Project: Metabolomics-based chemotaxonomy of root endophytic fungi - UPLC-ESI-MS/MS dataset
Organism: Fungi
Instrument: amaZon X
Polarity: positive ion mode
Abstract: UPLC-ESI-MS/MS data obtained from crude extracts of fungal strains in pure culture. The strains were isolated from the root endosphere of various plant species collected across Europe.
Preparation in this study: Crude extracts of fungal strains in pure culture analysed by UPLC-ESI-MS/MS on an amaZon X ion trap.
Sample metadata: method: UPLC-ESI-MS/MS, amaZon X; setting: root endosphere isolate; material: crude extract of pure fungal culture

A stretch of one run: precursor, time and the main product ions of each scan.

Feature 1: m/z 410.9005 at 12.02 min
MAJOR (> 20 %)	265.107 / 267.148 / 321.143 / 391.266 / 392.261 / 393.224
MINOR (≤ 20 %)	171.100 / 173.146 / 187.072 / 213.102 / 249.134 / 268.167 / 269.140 / 283.174 / 285.101 / 293.171 / 303.175 / 307.237 / 322.208 / 349.272 / 363.277 / 373.248

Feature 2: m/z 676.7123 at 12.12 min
MAJOR (> 20 %)	336.142 / 350.187 / 463.239 / 549.239 / 563.267 / 564.311
MINOR (≤ 20 %)	218.058 / 232.124 / 337.146 / 351.152 / 354.113 / 368.114 / 449.237 / 464.251 / 481.319 / 537.487 / 550.302 / 639.254 / 641.007 / 657.301 / 658.318 / 659.317

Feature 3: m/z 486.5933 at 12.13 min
MAJOR (> 20 %)	230.129
MINOR (≤ 20 %)	198.116 / 231.122 / 300.256 / 450.349 / 467.243 / 468.390 / 469.337

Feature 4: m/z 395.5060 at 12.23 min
MAJOR (> 20 %)	251.149 / 269.223 / 293.189 / 311.185 / 312.182 / 377.289 / 378.220
MINOR (≤ 20 %)	211.076 / 223.121 / 227.110 / 241.193 / 253.179 / 270.177 / 271.175 / 283.213 / 294.185 / 297.242 / 299.124 / 307.200 / 325.239 / 335.229 / 337.185

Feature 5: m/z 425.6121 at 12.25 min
MAJOR (> 20 %)	407.256 / 408.258
MINOR (≤ 20 %)	175.158 / 189.089 / 193.099 / 213.090 / 231.127 / 271.153 / 327.194 / 337.185 / 355.173 / 361.257 / 379.273 / 381.298 / 389.260 / 397.251 / 398.288 / 409.266

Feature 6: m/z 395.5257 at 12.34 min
MAJOR (> 20 %)	251.105 / 269.150 / 293.186 / 307.190 / 311.167 / 377.271 / 378.271
MINOR (≤ 20 %)	145.086 / 185.050 / 186.116 / 213.107 / 223.124 / 241.135 / 253.151 / 271.197 / 279.219 / 283.139 / 297.219 / 312.214 / 325.206 / 335.276 / 337.243

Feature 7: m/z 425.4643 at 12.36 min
MAJOR (> 20 %)	407.244 / 408.253
MINOR (≤ 20 %)	175.115 / 189.105 / 215.149 / 231.081 / 267.109 / 283.029 / 299.209 / 301.180 / 302.070 / 325.173 / 327.154 / 337.204 / 351.208 / 355.192 / 379.264 / 381.291 / 389.236 / 397.274 / 406.277 / 409.282

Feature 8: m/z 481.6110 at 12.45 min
MAJOR (> 20 %)	355.185 / 356.175 / 453.342
MINOR (≤ 20 %)	463.247 / 464.307

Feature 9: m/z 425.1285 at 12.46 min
MAJOR (> 20 %)	299.127 / 405.247 / 407.229
MINOR (≤ 20 %)	187.094 / 201.050 / 215.155 / 229.066 / 231.103 / 233.170 / 243.115 / 259.111 / 271.135 / 281.135 / 283.152 / 297.121 / 321.197 / 335.160 / 379.222 / 387.259 / 389.234 / 406.266 / 408.273

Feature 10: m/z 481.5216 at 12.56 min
MAJOR (> 20 %)	355.203
MINOR (≤ 20 %)	247.034 / 356.168 / 357.160 / 371.158 / 373.257 / 395.312 / 421.167 / 444.152 / 451.199 / 453.333 / 462.249 / 463.145 / 465.343

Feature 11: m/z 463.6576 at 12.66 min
MAJOR (> 20 %)	355.192 / 356.192 / 447.236
MINOR (≤ 20 %)	338.231 / 420.186 / 445.215 / 446.022 / 446.411

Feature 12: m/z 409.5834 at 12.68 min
MAJOR (> 20 %)	187.119 / 229.149 / 231.131 / 239.099 / 267.165 / 283.166 / 285.122 / 321.176 / 339.186 / 351.239 / 381.284 / 391.259
MINOR (≤ 20 %)	169.106 / 171.096 / 173.116 / 225.159 / 286.163 / 325.178 / 333.174 / 373.286 / 392.238 / 393.312

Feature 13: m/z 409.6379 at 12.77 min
MAJOR (> 20 %)	187.103 / 267.140 / 283.154 / 284.101 / 285.111 / 321.182 / 325.117 / 339.217 / 351.204 / 381.256 / 382.227 / 391.276 / 392.288
MINOR (≤ 20 %)	229.208 / 255.154 / 257.177 / 265.125 / 269.163 / 293.124 / 311.118 / 373.281 / 393.303

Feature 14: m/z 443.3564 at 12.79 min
MAJOR (> 20 %)	285.167 / 407.242 / 409.286 / 410.265 / 424.315 / 425.227
MINOR (≤ 20 %)	229.194 / 265.126 / 267.125 / 281.132 / 283.185 / 301.099 / 363.178 / 372.326 / 379.145 / 397.273 / 408.265 / 411.281 / 423.286 / 424.924 / 426.222 / 427.266

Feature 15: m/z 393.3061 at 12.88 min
MAJOR (> 20 %)	211.110 / 213.093 / 249.142 / 251.152 / 265.136 / 266.116 / 267.155 / 268.140 / 269.157 / 309.193 / 323.221 / 335.199 / 375.287 / 376.317
MINOR (≤ 20 %)	173.114 / 223.094 / 253.145 / 291.153 / 295.178 / 307.162 / 310.218 / 311.204

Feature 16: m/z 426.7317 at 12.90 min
MAJOR (> 20 %)	285.122 / 407.269 / 408.261 / 409.255 / 410.281
MINOR (≤ 20 %)	161.070 / 189.080 / 243.124 / 255.181 / 265.130 / 269.118 / 283.100 / 301.194 / 303.114 / 379.214 / 380.298 / 381.273 / 389.242 / 391.221 / 392.230 / 393.296 / 394.280

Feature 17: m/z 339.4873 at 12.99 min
MAJOR (> 20 %)	303.254 / 321.267
MINOR (≤ 20 %)	135.174 / 143.105 / 149.130 / 157.098 / 171.171 / 181.120 / 185.090 / 195.081 / 199.131 / 205.152 / 213.144 / 223.158 / 227.151 / 237.164 / 241.178 / 255.187 / 269.199 / 283.245 / 304.331 / 322.308

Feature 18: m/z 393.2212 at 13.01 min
MAJOR (> 20 %)	173.054 / 211.146 / 235.106 / 239.114 / 249.089 / 251.169 / 265.097 / 267.113 / 268.102 / 269.100 / 309.119 / 321.118 / 323.226 / 335.304 / 373.243 / 375.276
MINOR (≤ 20 %)	215.193 / 225.075 / 227.094 / 270.215 / 278.956 / 307.231

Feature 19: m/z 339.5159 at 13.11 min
MAJOR (> 20 %)	163.086 / 171.084 / 196.240 / 219.100 / 303.244 / 321.266 / 322.164
MINOR (≤ 20 %)	107.053 / 123.021 / 181.062 / 185.084 / 209.178 / 213.209 / 224.959 / 227.115 / 229.147 / 237.116 / 251.138 / 268.905 / 279.149 / 304.240 / 305.241

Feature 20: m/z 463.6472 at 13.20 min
MAJOR (> 20 %)	355.155 / 356.163
MINOR (≤ 20 %)	357.179 / 393.255 / 445.221 / 447.204

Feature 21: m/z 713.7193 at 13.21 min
MAJOR (> 20 %)	695.340 / 696.318 / 711.352
MINOR (≤ 20 %)	273.075 / 423.223 / 445.289 / 447.222 / 449.301 / 463.241 / 465.285 / 477.203 / 489.133 / 490.138 / 491.338 / 651.407 / 667.330 / 669.268 / 671.369 / 683.519 / 693.278 / 694.383 / 697.345

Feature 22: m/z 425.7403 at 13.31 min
MAJOR (> 20 %)	255.113 / 283.171 / 299.162 / 379.265 / 381.339 / 407.282 / 408.260 / 409.265
MINOR (≤ 20 %)	239.156 / 281.103 / 284.170 / 285.129 / 297.185 / 301.094 / 309.190 / 337.204 / 355.174 / 363.263 / 380.314 / 383.243 / 397.260 / 398.315

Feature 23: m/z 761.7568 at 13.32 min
MAJOR (> 20 %)	431.232 / 493.217 / 494.219 / 511.228
MINOR (≤ 20 %)	273.098 / 393.229 / 432.238 / 447.249 / 449.261 / 475.178 / 476.297 / 495.190 / 512.132 / 717.319 / 743.297 / 744.473 / 745.356

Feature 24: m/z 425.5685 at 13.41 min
MAJOR (> 20 %)	255.154 / 283.140 / 379.237 / 406.273 / 407.256 / 408.278 / 409.225
MINOR (≤ 20 %)	197.156 / 215.120 / 257.094 / 281.119 / 282.223 / 284.177 / 285.151 / 299.073 / 301.160 / 309.187 / 337.172 / 364.419 / 380.229 / 381.290 / 397.287

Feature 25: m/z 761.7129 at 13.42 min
MAJOR (> 20 %)	431.259 / 493.187 / 494.206
MINOR (≤ 20 %)	273.080 / 373.111 / 432.239 / 447.201 / 449.261 / 450.160 / 475.196 / 495.174 / 511.226 / 512.219 / 699.323 / 717.383 / 743.307 / 744.375

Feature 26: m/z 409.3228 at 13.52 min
MAJOR (> 20 %)	225.073 / 227.130 / 229.110 / 239.098 / 265.175 / 267.125 / 269.123 / 283.098 / 284.155 / 285.113 / 319.180 / 325.225 / 353.255 / 371.290 / 389.195 / 390.149 / 391.274 / 392.313 / 393.249
MINOR (≤ 20 %)	189.176 / 199.135 / 337.179

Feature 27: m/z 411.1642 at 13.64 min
MAJOR (> 20 %)	269.209 / 353.234 / 354.266 / 393.275
MINOR (≤ 20 %)	161.075 / 173.043 / 213.169 / 229.163 / 241.093 / 249.050 / 251.132 / 267.139 / 285.204 / 287.186 / 295.212 / 297.240 / 309.172 / 341.166 / 365.326 / 375.267 / 391.240 / 392.253

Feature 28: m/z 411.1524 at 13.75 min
MAJOR (> 20 %)	267.150 / 269.150 / 283.147 / 284.169 / 285.137 / 353.231 / 354.288 / 391.262 / 393.275
MINOR (≤ 20 %)	172.140 / 173.104 / 211.101 / 227.113 / 229.113 / 243.091 / 265.198 / 287.149 / 321.186 / 325.208 / 339.170 / 341.209 / 392.251

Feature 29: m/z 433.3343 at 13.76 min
MAJOR (> 20 %)	391.267 / 392.269
MINOR (≤ 20 %)	292.211 / 363.201 / 390.312 / 393.212 / 413.282

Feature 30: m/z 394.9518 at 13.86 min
MAJOR (> 20 %)	251.115 / 268.136 / 269.120 / 311.222 / 335.276 / 377.283
MINOR (≤ 20 %)	173.060 / 199.061 / 211.028 / 213.135 / 227.152 / 241.109 / 253.118 / 254.123 / 267.120 / 271.164 / 291.117 / 293.168 / 307.158 / 325.182 / 375.237 / 378.261
